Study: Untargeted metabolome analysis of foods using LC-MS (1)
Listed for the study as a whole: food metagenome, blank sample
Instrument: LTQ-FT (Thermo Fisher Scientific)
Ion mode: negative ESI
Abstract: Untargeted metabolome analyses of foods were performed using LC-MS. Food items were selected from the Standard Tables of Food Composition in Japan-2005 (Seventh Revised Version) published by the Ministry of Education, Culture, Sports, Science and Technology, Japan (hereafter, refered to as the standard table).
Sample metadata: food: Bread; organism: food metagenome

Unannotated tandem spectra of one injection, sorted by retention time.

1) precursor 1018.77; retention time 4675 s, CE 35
295.41  448
313.34  6406
314.09  441
687.68  416
688.48  2529
689.79  10000
690.65  4500
836.15  387
958.33  310
959.44  334

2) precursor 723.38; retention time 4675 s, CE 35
397.22  1320
662.67  3040
663.66  207
677.30  10000

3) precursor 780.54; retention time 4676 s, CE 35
227.34  320
313.29  10000
452.28  1790
690.32  222
721.49  209

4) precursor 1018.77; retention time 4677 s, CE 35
313.38  7583
314.33  1099
315.40  317
688.46  4700
689.61  10000
690.63  5312
704.14  405
958.69  670
1000.51  484

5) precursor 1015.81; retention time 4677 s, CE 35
313.37  2085
687.58  10000
688.31  312
956.73  456

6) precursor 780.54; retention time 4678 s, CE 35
227.19  333
295.18  260
313.28  10000
452.36  1919
689.96  245
719.38  240

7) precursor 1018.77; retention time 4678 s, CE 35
295.29  695
313.43  10000
314.34  3379
397.42  536
584.37  461
588.57  449
665.51  1941
667.66  1627
690.17  5146
690.88  4697
691.56  5181
704.31  1041
946.48  309

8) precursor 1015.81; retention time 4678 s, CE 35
313.24  2161
314.26  1092
687.62  7002
688.68  10000
957.70  726

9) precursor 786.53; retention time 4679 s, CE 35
279.28  225
281.35  223
283.30  629
415.34  352
417.28  509
419.30  1478
437.38  340
699.43  10000

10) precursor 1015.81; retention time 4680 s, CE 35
313.25  1980
687.57  10000
688.71  345
956.61  411

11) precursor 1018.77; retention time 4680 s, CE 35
295.10  383
313.24  8887
314.37  1285
315.34  291
534.44  264
687.54  1329
688.85  3079
689.82  10000
690.68  4927
704.47  312
957.49  234
958.74  580
959.54  621

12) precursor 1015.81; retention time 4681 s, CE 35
313.28  3196
314.42  527
687.58  10000
688.58  9233
690.68  224
756.81  261
957.76  450

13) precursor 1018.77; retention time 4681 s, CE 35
313.30  8345
314.32  4958
317.46  1262
397.22  388
687.52  854
689.68  621
690.57  10000
691.56  5752
740.57  391
815.50  1281
831.63  736
929.20  448
960.40  1043
975.16  1242

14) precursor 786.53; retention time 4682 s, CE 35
279.28  287
281.40  239
283.36  598
415.26  423
417.36  480
419.38  1420
437.25  326
699.42  10000

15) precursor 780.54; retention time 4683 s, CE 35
227.30  538
295.27  655
313.35  10000
452.36  3037
690.30  451
719.48  203

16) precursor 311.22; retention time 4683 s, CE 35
139.06  247
155.14  430
171.03  8320
182.98  1807
185.05  1009
195.18  558
200.58  236
201.19  5103
213.23  249
231.17  251
249.22  351
265.33  308
275.26  4583
293.24  10000

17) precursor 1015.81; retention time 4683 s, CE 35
313.38  2871
314.30  796
687.66  7231
688.72  10000
690.56  343
956.78  219
957.72  948

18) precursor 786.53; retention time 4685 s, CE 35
281.38  301
283.32  574
415.38  315
417.30  484
419.30  1382
437.38  365
699.42  10000

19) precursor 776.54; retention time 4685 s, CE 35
688.42  342
716.45  10000

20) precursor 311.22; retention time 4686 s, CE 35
139.01  443
155.06  291
171.13  9087
183.09  1426
185.12  943
195.15  503
201.10  4629
213.08  252
231.17  323
249.29  376
267.30  285
275.22  3691
293.25  10000
311.17  226

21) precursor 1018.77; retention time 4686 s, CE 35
295.33  3789
299.19  1147
312.39  1028
313.33  10000
314.30  8267
399.60  1093
688.53  812
689.70  3518
690.73  9087
691.56  7080
705.96  1698
959.51  558
984.01  1259
987.39  876

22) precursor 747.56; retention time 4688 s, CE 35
687.59  10000

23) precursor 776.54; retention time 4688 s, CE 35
689.45  202
716.47  10000

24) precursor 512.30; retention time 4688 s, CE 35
452.27  10000

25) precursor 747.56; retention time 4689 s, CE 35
688.46  887
689.60  10000

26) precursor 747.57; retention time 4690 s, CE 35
687.60  10000

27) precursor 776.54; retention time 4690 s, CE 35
716.45  10000

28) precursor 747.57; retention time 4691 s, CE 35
689.54  10000
690.54  211

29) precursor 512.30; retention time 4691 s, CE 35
227.24  233
452.26  10000

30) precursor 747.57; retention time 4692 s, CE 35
687.58  10000

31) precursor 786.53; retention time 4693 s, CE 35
281.35  200
283.34  663
284.33  215
415.33  484
417.26  650
419.31  1681
420.43  537
437.38  321
699.50  10000
700.43  7524

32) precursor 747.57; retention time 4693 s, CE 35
687.99  584
689.60  10000

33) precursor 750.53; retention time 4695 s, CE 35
689.77  4683
690.51  10000

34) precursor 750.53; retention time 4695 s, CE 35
689.88  432
690.54  5273
691.49  10000

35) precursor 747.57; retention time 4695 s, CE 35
687.59  1912
688.62  10000

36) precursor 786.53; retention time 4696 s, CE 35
279.30  352
283.28  692
284.31  210
415.27  522
416.67  270
417.34  472
419.22  1957
420.43  616
437.36  385
438.37  207
699.45  10000
700.39  8154

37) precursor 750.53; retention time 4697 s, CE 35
688.57  216
689.79  5269
690.51  10000

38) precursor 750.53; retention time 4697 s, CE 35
689.93  461
690.66  6587
691.51  10000

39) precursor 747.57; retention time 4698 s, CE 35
661.60  348
687.76  4336
688.61  10000

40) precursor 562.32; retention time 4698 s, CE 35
277.41  201
502.29  10000

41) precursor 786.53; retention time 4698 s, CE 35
279.39  297
281.28  208
283.34  733
415.37  609
417.31  521
418.45  242
419.40  1504
420.44  435
437.45  287
699.44  10000
700.42  4780

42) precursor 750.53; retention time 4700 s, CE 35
689.76  5483
690.50  10000

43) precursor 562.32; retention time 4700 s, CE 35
277.35  215
502.30  10000

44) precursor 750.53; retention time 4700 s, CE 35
227.27  269
690.63  2676
691.49  10000

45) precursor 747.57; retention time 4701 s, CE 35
687.55  2688
688.68  10000

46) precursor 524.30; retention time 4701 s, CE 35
464.29  10000

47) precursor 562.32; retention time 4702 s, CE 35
502.30  10000

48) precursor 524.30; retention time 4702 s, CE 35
464.32  10000

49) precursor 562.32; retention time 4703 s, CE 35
502.30  10000
503.28  740

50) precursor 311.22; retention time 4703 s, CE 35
139.11  303
155.09  328
171.03  9707
183.10  1240
185.08  1379
201.08  5962
213.18  209
231.29  406
248.22  227
249.26  226
275.28  5244
293.22  10000

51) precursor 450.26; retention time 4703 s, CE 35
195.98  260
214.13  232
253.22  10000

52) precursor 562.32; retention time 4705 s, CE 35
502.27  10000
503.27  779

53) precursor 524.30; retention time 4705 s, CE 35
464.31  10000

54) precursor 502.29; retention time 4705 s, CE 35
242.07  223
277.24  10000

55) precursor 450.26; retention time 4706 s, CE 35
196.08  234
214.09  222
253.26  10000

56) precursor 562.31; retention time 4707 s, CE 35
502.29  10000
503.36  594

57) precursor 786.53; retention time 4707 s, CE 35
279.28  256
281.35  221
283.27  599
415.32  350
417.34  427
419.35  1523
437.38  333
699.43  10000

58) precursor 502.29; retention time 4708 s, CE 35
242.14  270
277.24  10000

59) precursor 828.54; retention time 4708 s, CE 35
277.34  4268
281.26  248
293.32  851
311.33  7686
502.27  10000
766.78  925
767.52  6328
768.56  1278
769.36  603

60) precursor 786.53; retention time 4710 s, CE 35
279.34  243
281.30  210
283.27  607
415.31  396
417.31  565
419.38  1312
437.30  451
699.41  10000

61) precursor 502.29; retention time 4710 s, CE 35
242.11  240
277.26  10000

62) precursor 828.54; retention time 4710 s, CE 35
275.36  206
277.25  4143
293.40  611
309.32  303
311.18  8013
502.31  10000
767.41  5498
768.43  891
769.37  834

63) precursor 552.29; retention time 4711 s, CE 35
502.28  10000

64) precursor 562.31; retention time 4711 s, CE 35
502.52  1604
503.52  4683
504.33  10000

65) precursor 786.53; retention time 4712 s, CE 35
281.41  247
283.32  614
415.30  356
417.23  522
419.30  1259
437.30  429
699.43  10000

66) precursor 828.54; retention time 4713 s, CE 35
277.32  2443
293.27  458
311.28  7012
502.25  10000
766.75  416
767.51  3054
768.44  500
769.50  495

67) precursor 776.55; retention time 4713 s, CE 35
716.45  10000

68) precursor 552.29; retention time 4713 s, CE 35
502.32  10000

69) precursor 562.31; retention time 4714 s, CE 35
502.41  1799
503.45  7231
504.35  10000

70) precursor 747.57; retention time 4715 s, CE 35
687.62  10000

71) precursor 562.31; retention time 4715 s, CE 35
502.45  1859
503.43  10000
504.44  9844

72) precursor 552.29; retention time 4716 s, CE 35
502.27  10000

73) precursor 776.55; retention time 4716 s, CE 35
502.28  245
688.64  452
689.48  301
715.95  944
716.57  10000

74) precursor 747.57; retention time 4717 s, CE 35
687.58  10000

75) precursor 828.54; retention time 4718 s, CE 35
277.33  2903
278.27  521
311.35  2021
312.27  2255
313.36  10000
502.28  8159
503.34  3037
504.25  615
769.44  271
770.59  452
771.40  994

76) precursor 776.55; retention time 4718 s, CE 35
688.49  443
689.46  251
716.54  10000

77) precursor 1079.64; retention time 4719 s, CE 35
328.26  3582
749.09  2695
749.87  4004
1062.31  10000

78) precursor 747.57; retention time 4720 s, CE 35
687.60  10000

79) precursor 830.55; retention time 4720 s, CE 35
277.24  4036
278.35  670
293.20  326
295.22  240
311.28  2108
312.31  2440
313.35  9473
502.27  10000
503.31  2861
504.22  317
769.49  237
770.79  638
771.61  839

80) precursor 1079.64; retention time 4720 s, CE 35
523.47  4443
982.53  10000
1033.03  6426

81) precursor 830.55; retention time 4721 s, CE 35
277.28  2408
278.31  419
311.24  366
312.31  401
313.28  10000
314.28  540
502.30  8364
503.25  1201
504.47  228
771.40  583

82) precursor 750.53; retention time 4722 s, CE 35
689.76  4260
690.51  10000

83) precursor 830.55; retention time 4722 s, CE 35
277.24  3149
278.25  712
295.38  272
311.22  1636
312.26  1329
313.27  10000
502.26  9551
503.34  2212
504.38  349
769.52  340
770.31  223
771.33  391

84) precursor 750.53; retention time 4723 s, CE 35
690.67  2299
691.51  10000

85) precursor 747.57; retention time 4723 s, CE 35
661.54  301
688.52  10000

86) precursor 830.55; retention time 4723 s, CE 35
277.23  2479
295.28  251
313.28  10000
314.35  573
502.30  7388
503.43  634
771.57  580
772.59  284

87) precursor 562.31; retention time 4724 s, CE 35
277.40  212
502.27  10000

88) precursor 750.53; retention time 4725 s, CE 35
689.79  7729
690.55  10000

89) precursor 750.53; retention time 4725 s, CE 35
690.45  5283
691.51  10000

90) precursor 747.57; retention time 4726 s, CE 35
687.64  797
688.62  10000

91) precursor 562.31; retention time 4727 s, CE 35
502.30  10000
